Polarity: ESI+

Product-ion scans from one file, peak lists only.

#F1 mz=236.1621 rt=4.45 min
peak_list = {230.9571: 22, 236.1620: 100}

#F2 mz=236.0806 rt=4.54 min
peak_list = {155.0704: 32, 159.0672: 3, 163.0279: 13, 172.0570: 4, 181.0385: 3, 181.0621: 5, 214.0859: 24, 229.0749: 3, 236.0807: 100}

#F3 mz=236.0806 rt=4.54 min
peak_list = {155.0705: 28, 214.0860: 22, 230.9571: 17, 236.0808: 100}

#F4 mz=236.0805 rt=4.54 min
peak_list = {155.0703: 29, 163.0279: 11, 214.0859: 22, 236.0806: 100}

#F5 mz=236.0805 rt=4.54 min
peak_list = {155.0703: 29, 159.0673: 3, 163.0278: 12, 172.0569: 4, 181.0622: 5, 214.0858: 23, 229.0749: 3, 236.0805: 100}

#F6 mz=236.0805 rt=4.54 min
peak_list = {155.0703: 30, 214.0857: 22, 236.0805: 100}

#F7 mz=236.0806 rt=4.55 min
peak_list = {155.0704: 26, 163.0278: 10, 214.0859: 22, 230.9570: 10, 236.0806: 100}

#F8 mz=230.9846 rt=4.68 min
peak_list = {212.9741: 100, 230.9879: 6}

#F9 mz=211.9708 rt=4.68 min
peak_list = {211.9709: 100}

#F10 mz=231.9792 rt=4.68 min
peak_list = {185.9738: 6, 213.9689: 100, 231.9793: 7}

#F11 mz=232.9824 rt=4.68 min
peak_list = {186.9771: 5, 214.9720: 100, 232.9826: 7}

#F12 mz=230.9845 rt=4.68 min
peak_list = {212.9741: 100, 230.9839: 5}

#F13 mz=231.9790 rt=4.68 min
peak_list = {104.0493: 1, 185.9735: 7, 213.9684: 100, 231.9789: 7}

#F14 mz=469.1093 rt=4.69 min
peak_list = {267.0546: 100, 469.1081: 22}

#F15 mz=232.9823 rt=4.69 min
peak_list = {186.9770: 5, 214.9719: 100, 232.9824: 7}

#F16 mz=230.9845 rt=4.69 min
peak_list = {212.9740: 100, 230.9841: 6}

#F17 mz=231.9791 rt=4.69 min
peak_list = {104.0494: 1, 185.9736: 7, 213.9686: 100, 231.9790: 7}

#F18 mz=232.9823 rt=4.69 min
peak_list = {186.9771: 5, 214.9720: 100, 232.9826: 7}

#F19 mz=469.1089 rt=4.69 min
peak_list = {267.0546: 100, 469.1085: 21}

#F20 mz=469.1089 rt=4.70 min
peak_list = {267.0546: 100, 469.1081: 20}

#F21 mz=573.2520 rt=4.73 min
peak_list = {343.1365: 3, 573.2526: 100}

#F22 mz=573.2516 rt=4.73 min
peak_list = {343.1365: 3, 573.2518: 100}

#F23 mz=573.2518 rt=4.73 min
peak_list = {343.1358: 3, 573.2518: 100}

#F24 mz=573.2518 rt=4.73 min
peak_list = {343.1363: 3, 573.2520: 100}

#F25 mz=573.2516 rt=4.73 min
peak_list = {343.1361: 3, 573.2516: 100}

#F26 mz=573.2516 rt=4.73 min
peak_list = {343.1359: 3, 573.2517: 100}

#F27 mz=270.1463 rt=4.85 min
peak_list = {270.1464: 100}

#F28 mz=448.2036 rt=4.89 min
peak_list = {147.0807: 100, 283.0519: 14, 403.1461: 90, 448.2038: 47}

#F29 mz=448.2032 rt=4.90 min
peak_list = {448.2032: 100}

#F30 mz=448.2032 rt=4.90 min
peak_list = {147.0806: 100, 283.0519: 14, 403.1458: 91, 448.2035: 49}

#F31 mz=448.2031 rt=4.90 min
peak_list = {147.0805: 100, 283.0517: 13, 403.1457: 97, 448.2032: 55}

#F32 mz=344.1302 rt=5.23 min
peak_list = {155.0703: 14, 251.0802: 8, 273.0644: 4, 322.1169: 3, 344.1303: 100}

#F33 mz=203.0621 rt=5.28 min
peak_list = {203.0621: 100}

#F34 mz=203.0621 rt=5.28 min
peak_list = {143.0258: 19, 203.0621: 100}

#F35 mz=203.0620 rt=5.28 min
peak_list = {143.0257: 20, 203.0620: 100}

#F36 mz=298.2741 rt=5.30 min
peak_list = {298.2746: 100}

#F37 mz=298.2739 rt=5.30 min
peak_list = {298.2740: 100}

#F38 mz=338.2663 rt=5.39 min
peak_list = {338.2664: 100}

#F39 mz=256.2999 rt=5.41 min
peak_list = {60.0810: 4, 256.2999: 100}

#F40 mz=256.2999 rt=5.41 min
peak_list = {60.0810: 4, 256.3001: 100}

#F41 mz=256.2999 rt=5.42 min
peak_list = {60.0810: 3, 256.2998: 100}

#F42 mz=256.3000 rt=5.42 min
peak_list = {60.0810: 4, 256.3000: 100}

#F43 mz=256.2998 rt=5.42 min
peak_list = {256.2998: 100}

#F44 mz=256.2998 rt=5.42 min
peak_list = {60.0810: 4, 256.2998: 100}

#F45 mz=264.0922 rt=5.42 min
peak_list = {256.3000: 100, 257.3033: 18, 258.3066: 2, 264.0922: 10}

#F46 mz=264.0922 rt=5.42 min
peak_list = {147.0806: 54, 252.5843: 20, 261.5897: 100, 262.0914: 15}

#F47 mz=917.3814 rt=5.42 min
peak_list = {268.1306: 3, 381.1375: 31, 425.1271: 5, 470.1852: 100, 917.3807: 2}

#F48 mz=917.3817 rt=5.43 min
peak_list = {268.1308: 3, 381.1378: 31, 425.1277: 5, 470.1855: 100, 917.3819: 2}

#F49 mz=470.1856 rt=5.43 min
peak_list = {268.1310: 5, 381.1380: 23, 425.1278: 14, 470.1859: 100}

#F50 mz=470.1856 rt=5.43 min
peak_list = {268.1308: 3, 381.1378: 29, 425.1275: 17, 470.1855: 100}

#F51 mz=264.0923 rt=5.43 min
peak_list = {147.0806: 55, 252.5843: 22, 261.5897: 100, 262.0913: 14}

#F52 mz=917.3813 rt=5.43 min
peak_list = {268.1307: 3, 381.1376: 29, 425.1272: 5, 470.1853: 100, 917.3809: 2}

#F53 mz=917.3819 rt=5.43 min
peak_list = {268.1307: 3, 381.1377: 29, 425.1274: 5, 470.1854: 100, 917.3815: 2}

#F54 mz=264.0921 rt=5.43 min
peak_list = {147.0805: 53, 252.5841: 20, 261.5895: 100}

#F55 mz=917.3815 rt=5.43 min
peak_list = {268.1306: 3, 381.1376: 31, 425.1273: 5, 470.1853: 100, 917.3802: 2}

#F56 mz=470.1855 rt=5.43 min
peak_list = {268.1306: 4, 381.1376: 20, 425.1273: 12, 470.1853: 100}

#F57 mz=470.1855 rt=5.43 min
peak_list = {268.1307: 3, 381.1377: 31, 425.1274: 18, 470.1854: 100}

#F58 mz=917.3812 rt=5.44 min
peak_list = {268.1306: 3, 381.1376: 30, 425.1272: 5, 470.1853: 100, 917.3808: 2}

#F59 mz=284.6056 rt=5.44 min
peak_list = {119.0856: 8, 147.0806: 100, 253.0860: 10, 259.0196: 10, 262.0913: 42, 264.0920: 14, 273.0975: 34, 277.0302: 35}

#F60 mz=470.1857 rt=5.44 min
peak_list = {256.3000: 46, 257.3033: 8, 258.3068: 1, 264.0923: 4, 448.2037: 60, 449.2069: 19, 450.2101: 3, 470.1859: 100}

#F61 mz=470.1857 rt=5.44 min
peak_list = {268.1309: 5, 381.1379: 21, 425.1276: 13, 470.1856: 100}

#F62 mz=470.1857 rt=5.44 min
peak_list = {268.1309: 3, 381.1380: 32, 425.1277: 18, 470.1857: 100}

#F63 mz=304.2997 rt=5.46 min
peak_list = {302.3052: 46, 304.2997: 100}

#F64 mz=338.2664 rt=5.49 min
peak_list = {298.2741: 39, 338.2664: 100}

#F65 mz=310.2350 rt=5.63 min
peak_list = {310.2350: 100}

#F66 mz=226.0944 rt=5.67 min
peak_list = {225.0910: 100, 226.0943: 16}

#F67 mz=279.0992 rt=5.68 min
peak_list = {279.0992: 100}

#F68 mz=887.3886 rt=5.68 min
peak_list = {887.3898: 100}

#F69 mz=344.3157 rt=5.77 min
peak_list = {344.3157: 100}

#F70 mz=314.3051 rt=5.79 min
peak_list = {314.3051: 100}

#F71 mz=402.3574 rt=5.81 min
peak_list = {402.3574: 100}

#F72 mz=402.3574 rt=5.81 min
peak_list = {283.2632: 83, 402.3577: 100}

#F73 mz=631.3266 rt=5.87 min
peak_list = {248.0893: 20, 405.0858: 5, 450.1438: 35, 495.2016: 20, 631.3269: 100}

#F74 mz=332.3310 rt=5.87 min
peak_list = {330.3365: 100, 332.3311: 98}

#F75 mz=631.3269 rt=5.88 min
peak_list = {248.0895: 18, 405.0862: 5, 450.1441: 33, 495.2020: 19, 631.3273: 100}

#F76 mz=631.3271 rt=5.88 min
peak_list = {330.3367: 79, 331.3401: 17, 332.3313: 63, 333.3346: 15, 631.3272: 100}

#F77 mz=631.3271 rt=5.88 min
peak_list = {248.0896: 19, 405.0865: 5, 450.1443: 37, 495.2022: 21, 631.3275: 100}

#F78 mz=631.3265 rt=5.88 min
peak_list = {248.0891: 20, 405.0861: 4, 450.1436: 36, 495.2014: 20, 631.3266: 100}

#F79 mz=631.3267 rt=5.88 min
peak_list = {248.0893: 20, 405.0863: 5, 450.1439: 36, 495.2018: 20, 631.3268: 100}

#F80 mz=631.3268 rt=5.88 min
peak_list = {248.0894: 18, 405.0863: 4, 450.1439: 31, 495.2018: 19, 631.3270: 100}

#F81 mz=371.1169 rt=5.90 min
peak_list = {349.1350: 53, 371.1169: 100}

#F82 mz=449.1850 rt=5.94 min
peak_list = {267.0546: 9, 313.0599: 100, 449.1852: 40}

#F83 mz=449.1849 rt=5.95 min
peak_list = {267.0546: 10, 313.0599: 100, 449.1851: 39}

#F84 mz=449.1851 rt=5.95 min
peak_list = {291.0782: 77, 292.0815: 13, 449.1853: 100}

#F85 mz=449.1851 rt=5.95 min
peak_list = {267.0547: 11, 313.0601: 100, 449.1853: 40}

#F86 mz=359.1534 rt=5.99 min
peak_list = {74.0600: 2, 359.1536: 100}

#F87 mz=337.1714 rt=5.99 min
peak_list = {201.0464: 2, 219.0570: 10, 337.1714: 100}

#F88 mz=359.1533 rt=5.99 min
peak_list = {74.0601: 2, 359.1537: 100}

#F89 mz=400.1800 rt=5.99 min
peak_list = {359.1535: 100, 400.1855: 3}

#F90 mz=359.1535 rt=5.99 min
peak_list = {74.0601: 1, 359.1539: 100}

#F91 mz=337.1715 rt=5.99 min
peak_list = {328.3211: 100, 329.3243: 23, 330.3273: 2, 337.1714: 19}
